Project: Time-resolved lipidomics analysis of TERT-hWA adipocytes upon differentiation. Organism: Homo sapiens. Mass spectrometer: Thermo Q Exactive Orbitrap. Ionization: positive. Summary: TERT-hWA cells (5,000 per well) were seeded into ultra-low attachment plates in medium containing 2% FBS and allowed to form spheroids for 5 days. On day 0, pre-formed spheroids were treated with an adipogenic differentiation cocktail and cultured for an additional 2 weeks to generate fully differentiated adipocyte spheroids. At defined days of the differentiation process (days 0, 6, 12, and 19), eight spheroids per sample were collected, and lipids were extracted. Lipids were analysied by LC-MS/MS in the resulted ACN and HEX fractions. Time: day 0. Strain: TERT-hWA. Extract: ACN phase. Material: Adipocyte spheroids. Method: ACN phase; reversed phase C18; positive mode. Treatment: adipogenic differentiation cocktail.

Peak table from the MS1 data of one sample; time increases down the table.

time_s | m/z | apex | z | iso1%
151 | 502.294 | 1.2e5 | - | -
151 | 584.438 | 7.5e4 | - | -
151 | 418.296 | 7.2e4 | - | -
151 | 747.567 | 3.1e4 | - | -
151 | 352.233 | 2.4e4 | - | -
151 | 276.181 | 2.2e4 | - | -
151 | 488.798 | 1.9e4 | - | -
153 | 820.600 | 1.5e5 | - | -
153 | 495.066 | 1.4e5 | - | -
153 | 409.372 | 1.1e5 | - | -
153 | 497.063 | 1.1e5 | - | -
153 | 520.341 | 9.2e4 | - | -
153 | 309.204 | 6.7e4 | - | -
153 | 356.389 | 5.8e4 | - | -
153 | 336.290 | 5.1e4 | - | -
153 | 570.357 | 5.0e4 | - | -
153 | 414.868 | 4.2e4 | - | -
153 | 453.166 | 3.7e4 | - | -
153 | 410.348 | 3.7e4 | - | -
153 | 293.248 | 2.6e4 | - | -
153 | 287.201 | 1.9e4 | - | -
156 | 353.267 | 1.5e5 | - | -
156 | 540.412 | 9.0e4 | - | -
156 | 368.280 | 6.2e4 | - | -
156 | 340.249 | 6.1e4 | - | -
156 | 397.294 | 5.8e4 | - | -
156 | 432.799 | 3.3e4 | - | -
156 | 320.243 | 2.1e4 | - | -
159 | 385.178 | 7.1e4 | - | -
159 | 341.267 | 6.4e4 | - | -
159 | 366.322 | 3.4e4 | - | -
159 | 436.798 | 2.6e4 | - | -
159 | 306.264 | 2.6e4 | - | -
159 | 311.221 | 2.5e4 | - | -
162 | 496.385 | 1.4e5 | - | -
162 | 380.280 | 1.0e5 | - | -
162 | 746.563 | 6.0e4 | - | -
162 | 375.251 | 6.0e4 | - | -
162 | 352.248 | 5.7e4 | - | -
162 | 285.243 | 3.8e4 | - | -
162 | 504.306 | 3.1e4 | - | -
162 | 560.416 | 2.8e4 | - | -
162 | 307.190 | 2.4e4 | - | -
162 | 296.863 | 2.3e4 | - | -
162 | 266.197 | 1.9e4 | - | -
162 | 302.269 | 1.9e4 | - | -
164 | 354.301 | 1.5e5 | - | -
164 | 326.269 | 1.5e5 | - | -
164 | 262.888 | 1.0e5 | - | -
164 | 702.537 | 8.1e4 | 1 | 42
164 | 446.826 | 2.9e4 | - | -
164 | 276.262 | 2.4e4 | - | -
167 | 452.358 | 1.5e5 | - | -
167 | 517.389 | 7.1e4 | - | -
167 | 298.347 | 5.4e4 | - | -
167 | 516.389 | 5.2e4 | - | -
167 | 426.802 | 2.2e4 | - | -
170 | 532.352 | 1.5e5 | - | -
170 | 576.378 | 1.4e5 | - | -
170 | 658.511 | 1.2e5 | - | -
170 | 452.338 | 1.1e5 | 1 | 33
170 | 664.431 | 9.5e4 | - | -
170 | 342.300 | 7.3e4 | - | -
170 | 356.910 | 6.9e4 | - | -
170 | 515.384 | 5.9e4 | - | -
170 | 482.370 | 4.5e4 | - | -
170 | 355.369 | 3.4e4 | - | -
170 | 620.776 | 2.8e4 | - | -
170 | 451.325 | 2.6e4 | - | -
170 | 486.798 | 2.6e4 | - | -
170 | 500.786 | 2.1e4 | - | -
172 | 288.922 | 1.3e5 | - | -
172 | 508.342 | 5.2e4 | - | -
172 | 472.364 | 3.2e4 | - | -
172 | 466.330 | 2.5e4 | - | -
175 | 424.897 | 6.5e4 | - | -
175 | 418.353 | 4.2e4 | - | -
175 | 395.277 | 4.0e4 | - | -
175 | 385.154 | 3.9e4 | - | -
175 | 436.364 | 3.7e4 | - | -
175 | 546.357 | 3.7e4 | - | -
175 | 428.338 | 3.3e4 | - | -
175 | 550.844 | 2.5e4 | - | -
175 | 560.872 | 2.5e4 | - | -
175 | 514.814 | 2.3e4 | - | -
175 | 385.873 | 2.1e4 | - | -
178 | 284.870 | 1.2e5 | - | -
178 | 343.227 | 9.1e4 | - | -
178 | 480.354 | 7.4e4 | - | -
178 | 378.301 | 5.9e4 | - | -
178 | 315.232 | 4.2e4 | - | -
178 | 380.199 | 4.0e4 | - | -
178 | 619.445 | 3.2e4 | - | -
178 | 364.176 | 2.8e4 | - | -
178 | 336.238 | 2.5e4 | - | -
180 | 388.270 | 7.6e4 | - | -
180 | 394.317 | 6.3e4 | - | -
180 | 422.348 | 5.3e4 | - | -
180 | 554.786 | 2.2e4 | - | -
180 | 284.222 | 2.1e4 | - | -
183 | 400.343 | 1.0e5 | - | -
183 | 372.348 | 4.8e4 | - | -
183 | 294.192 | 2.3e4 | - | -
183 | 313.162 | 2.2e4 | - | -
186 | 430.317 | 1.2e5 | - | -
186 | 402.286 | 8.4e4 | - | -
186 | 392.337 | 6.1e4 | - | -
186 | 318.166 | 2.6e4 | - | -
186 | 430.854 | 2.4e4 | - | -
186 | 387.155 | 2.0e4 | - | -
186 | 276.181 | 1.9e4 | - | -
186 | 629.370 | 1.9e4 | - | -
188 | 401.232 | 5.9e4 | - | -
188 | 344.316 | 4.3e4 | - | -
188 | 659.514 | 4.3e4 | - | -
188 | 566.814 | 3.2e4 | - | -
188 | 634.802 | 2.4e4 | - | -
188 | 330.170 | 2.1e4 | - | -
188 | 295.152 | 2.0e4 | - | -
191 | 501.264 | 5.9e4 | - | -
191 | 366.264 | 2.7e4 | - | -
191 | 314.196 | 2.6e4 | - | -
191 | 293.173 | 2.2e4 | - | -
191 | 320.243 | 2.0e4 | - | -
194 | 394.296 | 2.5e4 | - | -
196 | 329.245 | 1.1e5 | - | -
196 | 571.462 | 9.5e4 | - | -
196 | 320.280 | 9.0e4 | - | -
196 | 399.395 | 7.6e4 | - | -
196 | 348.311 | 7.6e4 | - | -
196 | 336.326 | 5.3e4 | - | -
196 | 336.290 | 3.3e4 | - | -
196 | 313.214 | 3.1e4 | - | -
196 | 297.083 | 3.0e4 | - | -
196 | 290.135 | 2.4e4 | - | -
199 | 518.323 | 8.7e4 | - | -
199 | 376.319 | 7.8e4 | - | -
199 | 415.186 | 6.4e4 | - | -
199 | 287.155 | 3.5e4 | - | -
199 | 446.291 | 3.4e4 | - | -
199 | 292.212 | 2.6e4 | - | -
199 | 321.206 | 2.3e4 | - | -
199 | 644.832 | 2.2e4 | - | -
202 | 341.267 | 9.9e4 | - | -
202 | 516.391 | 9.8e4 | - | -
202 | 609.341 | 8.1e4 | - | -
202 | 755.344 | 7.6e4 | - | -
202 | 671.331 | 5.7e4 | - | -
202 | 649.348 | 5.7e4 | - | -
202 | 329.361 | 4.2e4 | - | -
202 | 555.397 | 4.0e4 | - | -
202 | 393.286 | 3.3e4 | - | -
202 | 261.222 | 3.2e4 | - | -
202 | 405.264 | 3.2e4 | - | -
202 | 260.149 | 2.4e4 | - | -
202 | 280.248 | 2.4e4 | - | -
202 | 491.875 | 2.3e4 | - | -
202 | 344.207 | 2.1e4 | - | -
204 | 567.356 | 1.1e5 | - | -
204 | 527.387 | 8.8e4 | - | -
204 | 687.357 | 8.7e4 | 1 | 29
204 | 544.337 | 7.8e4 | - | -
204 | 355.282 | 7.5e4 | - | -
204 | 432.369 | 7.0e4 | - | -
204 | 409.293 | 6.6e4 | - | -
204 | 397.379 | 6.1e4 | - | -
204 | 427.246 | 4.1e4 | - | -
204 | 273.221 | 3.7e4 | - | -
204 | 390.249 | 2.6e4 | - | -
204 | 352.248 | 2.4e4 | - | -
207 | 450.322 | 9.7e4 | - | -
207 | 374.303 | 7.1e4 | - | -
207 | 510.437 | 2.7e4 | - | -
207 | 269.175 | 2.5e4 | - | -
209 | 531.316 | 9.5e4 | - | -
209 | 390.285 | 6.5e4 | - | -
209 | 418.316 | 5.4e4 | - | -
209 | 466.411 | 5.4e4 | - | -
209 | 356.316 | 3.9e4 | - | -
209 | 430.266 | 3.1e4 | - | -
209 | 271.227 | 2.6e4 | - | -
209 | 306.191 | 2.5e4 | - | -
212 | 381.204 | 1.3e5 | - | -
212 | 472.364 | 1.2e5 | - | -
212 | 480.309 | 1.1e5 | - | -
212 | 477.359 | 9.6e4 | - | -
212 | 259.206 | 4.0e4 | - | -
212 | 254.248 | 3.6e4 | - | -
212 | 423.388 | 2.9e4 | - | -
215 | 377.327 | 7.3e4 | - | -
215 | 618.362 | 5.2e4 | - | -
215 | 391.107 | 2.1e4 | - | -
218 | 637.305 | 1.1e5 | - | -
218 | 269.136 | 3.0e4 | - | -
218 | 252.050 | 2.9e4 | - | -
218 | 251.127 | 2.3e4 | - | -
220 | 422.385 | 1.0e5 | - | -
220 | 456.230 | 1.0e5 | 1 | 29
220 | 539.320 | 4.6e4 | - | -
220 | 436.364 | 3.2e4 | - | -
220 | 313.236 | 2.6e4 | - | -
220 | 271.115 | 2.4e4 | - | -
220 | 374.327 | 2.3e4 | - | -
223 | 428.338 | 1.3e5 | - | -
223 | 411.172 | 5.2e4 | - | -
223 | 420.259 | 3.8e4 | - | -
223 | 566.815 | 2.7e4 | - | -
223 | 304.176 | 2.5e4 | - | -
226 | 285.064 | 3.0e4 | - | -
229 | 480.346 | 5.8e4 | - | -
231 | 553.726 | 8.2e4 | 3 | 94
231 | 614.332 | 7.4e4 | - | -
231 | 828.810 | 2.8e4 | - | -
231 | 268.155 | 2.5e4 | - | -
231 | 313.162 | 2.1e4 | - | -
234 | 438.299 | 7.6e4 | - | -
234 | 539.385 | 6.9e4 | - | -
234 | 498.827 | 4.7e4 | - | -
234 | 378.901 | 2.9e4 | - | -
236 | 524.375 | 1.3e5 | - | -
236 | 510.355 | 9.8e4 | - | -
236 | 777.544 | 8.3e4 | 2 | 109
236 | 482.361 | 4.0e4 | - | -
236 | 344.316 | 4.0e4 | - | -
236 | 295.957 | 2.8e4 | - | -
236 | 453.341 | 2.7e4 | - | -
236 | 334.837 | 2.4e4 | - | -
239 | 270.279 | 1.3e5 | - | -
239 | 304.895 | 1.2e5 | - | -
239 | 446.348 | 1.2e5 | - | -
239 | 474.379 | 9.5e4 | - | -
239 | 440.870 | 9.1e4 | - | -
239 | 384.311 | 8.4e4 | - | -
239 | 510.034 | 6.8e4 | - | -
239 | 374.839 | 5.0e4 | - | -
239 | 317.886 | 4.1e4 | - | -
239 | 482.856 | 4.0e4 | - | -
239 | 332.243 | 3.6e4 | - | -
239 | 330.228 | 3.1e4 | - | -
239 | 357.204 | 3.0e4 | - | -
239 | 406.245 | 2.9e4 | - | -
239 | 332.840 | 2.9e4 | - | -
239 | 309.284 | 2.7e4 | - | -
239 | 364.176 | 2.5e4 | - | -
239 | 314.233 | 2.3e4 | - | -
242 | 755.532 | 1.1e5 | 2 | 81
242 | 492.885 | 5.6e4 | - | -
242 | 408.260 | 4.6e4 | - | -
242 | 320.280 | 3.9e4 | - | -
242 | 462.147 | 3.8e4 | - | -
242 | 388.255 | 3.2e4 | - | -
242 | 293.173 | 2.8e4 | - | -
242 | 340.212 | 2.7e4 | - | -
245 | 373.238 | 1.3e5 | - | -
245 | 447.249 | 1.3e5 | - | -
245 | 425.267 | 1.2e5 | - | -
245 | 372.882 | 8.9e4 | - | -
245 | 299.258 | 5.7e4 | - | -
245 | 508.857 | 5.6e4 | - | -
245 | 478.439 | 5.4e4 | - | -
245 | 385.873 | 2.9e4 | - | -
245 | 327.178 | 2.2e4 | - | -
247 | 275.237 | 2.9e4 | - | -
247 | 370.368 | 2.4e4 | - | -
247 | 427.847 | 2.3e4 | - | -
250 | 369.384 | 5.2e4 | - | -
250 | 576.845 | 4.0e4 | - | -
250 | 442.827 | 3.7e4 | - | -
250 | 378.335 | 3.3e4 | - | -
250 | 276.181 | 3.0e4 | - | -
255 | 290.867 | 1.5e5 | - | -
255 | 389.209 | 1.2e5 | 1 | 31
255 | 400.379 | 4.5e4 | - | -
255 | 536.803 | 2.9e4 | - | -
258 | 428.374 | 6.7e4 | - | -
261 | 376.319 | 6.0e4 | - | -
261 | 399.395 | 5.6e4 | - | -
261 | 354.337 | 5.4e4 | - | -
261 | 326.306 | 4.9e4 | - | -
261 | 348.238 | 2.7e4 | - | -
261 | 313.162 | 2.3e4 | - | -
263 | 385.379 | 9.0e4 | - | -
263 | 371.101 | 8.8e4 | - | -
263 | 358.332 | 7.3e4 | - | -
263 | 335.256 | 3.2e4 | - | -
263 | 251.164 | 2.7e4 | - | -
266 | 427.390 | 9.2e4 | - | -
266 | 330.300 | 5.3e4 | - | -
266 | 356.353 | 5.0e4 | - | -
266 | 375.067 | 3.2e4 | - | -
266 | 401.411 | 2.7e4 | - | -
269 | 485.327 | 1.4e5 | - | -
269 | 650.442 | 8.0e4 | - | -
269 | 441.300 | 7.6e4 | - | -
269 | 283.226 | 2.6e4 | - | -
269 | 272.945 | 2.5e4 | - | -
271 | 1052.768 | 1.0e5 | - | -
271 | 391.342 | 8.8e4 | - | -
271 | 604.791 | 3.3e4 | - | -
274 | 1008.742 | 1.4e5 | 1 | 56
274 | 334.295 | 3.1e4 | - | -
277 | 425.306 | 9.0e4 | - | -
277 | 385.235 | 7.5e4 | - | -
277 | 352.233 | 3.5e4 | - | -
277 | 251.127 | 2.9e4 | - | -
277 | 564.814 | 2.5e4 | - | -
279 | 546.355 | 7.4e4 | - | -
279 | 552.403 | 4.8e4 | - | -
279 | 634.803 | 2.4e4 | - | -
282 | 347.316 | 1.3e5 | - | -
282 | 486.359 | 3.2e4 | - | -
285 | 482.325 | 1.5e5 | - | -
285 | 430.409 | 5.2e4 | - | -
285 | 353.267 | 3.7e4 | - | -
285 | 309.283 | 2.8e4 | - | -
287 | 386.326 | 1.0e5 | - | -
287 | 409.313 | 9.3e4 | - | -
287 | 592.755 | 6.7e4 | - | -
287 | 273.139 | 3.5e4 | - | -
287 | 776.807 | 3.1e4 | - | -
287 | 453.861 | 2.7e4 | - | -
290 | 577.745 | 1.0e5 | - | -
290 | 325.271 | 8.7e4 | - | -
290 | 651.867 | 2.7e4 | - | -
290 | 295.152 | 2.6e4 | - | -
293 | 563.069 | 1.5e5 | 3 | 89
293 | 363.253 | 1.4e5 | 1 | 22
293 | 813.573 | 1.1e5 | 2 | 85
293 | 688.763 | 3.0e4 | - | -
295 | 488.374 | 4.3e4 | - | -
295 | 450.379 | 4.2e4 | - | -
295 | 422.304 | 3.8e4 | - | -
295 | 390.249 | 3.5e4 | - | -
295 | 285.131 | 3.0e4 | - | -
295 | 310.913 | 3.0e4 | - | -
295 | 329.158 | 3.0e4 | - | -
295 | 261.148 | 2.6e4 | - | -
298 | 479.385 | 3.9e4 | - | -
298 | 307.857 | 3.6e4 | - | -
298 | 486.798 | 3.5e4 | - | -
298 | 336.238 | 3.0e4 | - | -
301 | 253.216 | 4.1e4 | - | -
304 | 504.368 | 1.3e5 | 3 | 79
304 | 406.352 | 6.2e4 | - | -
306 | 377.269 | 7.3e4 | - | -
306 | 418.810 | 4.1e4 | - | -
309 | 384.348 | 1.5e5 | 1 | 28
309 | 429.406 | 1.5e5 | - | -
309 | 428.839 | 5.1e4 | - | -
309 | 552.789 | 4.5e4 | - | -
309 | 911.529 | 4.0e4 | - | -
309 | 269.175 | 3.9e4 | - | -
309 | 260.150 | 3.3e4 | - | -
309 | 330.264 | 3.1e4 | - | -
312 | 340.394 | 1.3e5 | - | -
312 | 444.323 | 6.4e4 | - | -
312 | 927.502 | 6.2e4 | 1 | 64
312 | 484.801 | 5.3e4 | - | -
312 | 339.288 | 4.6e4 | - | -
312 | 906.574 | 4.3e4 | - | -
312 | 334.186 | 3.4e4 | - | -
312 | 672.527 | 2.9e4 | - | -
312 | 549.918 | 2.8e4 | - | -
314 | 466.330 | 1.5e5 | - | -
314 | 362.363 | 7.4e4 | - | -
314 | 292.864 | 6.2e4 | - | -
314 | 374.327 | 5.6e4 | - | -
314 | 399.266 | 4.1e4 | - | -
314 | 331.203 | 3.3e4 | - | -
317 | 317.305 | 1.2e5 | - | -
317 | 365.267 | 3.4e4 | - | -
320 | 399.251 | 5.3e4 | - | -
320 | 395.304 | 2.8e4 | - | -
322 | 360.851 | 5.8e4 | - | -
322 | 752.791 | 4.2e4 | - | -
322 | 322.295 | 2.8e4 | - | -
325 | 496.827 | 4.3e4 | - | -
325 | 348.238 | 3.0e4 | - | -
328 | 362.327 | 4.6e4 | - | -
330 | 426.842 | 1.2e5 | 1 | 30
330 | 413.304 | 3.8e4 | - | -
333 | 319.285 | 3.7e4 | - | -
333 | 404.264 | 3.7e4 | - | -
333 | 323.190 | 2.9e4 | - | -
336 | 391.264 | 9.2e4 | - | -
336 | 413.238 | 7.2e4 | - | -
336 | 413.244 | 5.5e4 | - | -
336 | 357.300 | 4.2e4 | - | -
336 | 470.812 | 3.6e4 | - | -
336 | 437.314 | 3.1e4 | - | -
336 | 283.190 | 3.0e4 | - | -
339 | 871.561 | 7.7e4 | - | -
339 | 436.367 | 7.2e4 | - | -
339 | 819.517 | 5.7e4 | - | -
339 | 359.254 | 5.2e4 | - | -
339 | 766.779 | 4.7e4 | - | -
339 | 798.592 | 4.3e4 | - | -
339 | 379.282 | 4.0e4 | - | -
339 | 536.803 | 3.9e4 | - | -
339 | 300.181 | 3.8e4 | - | -
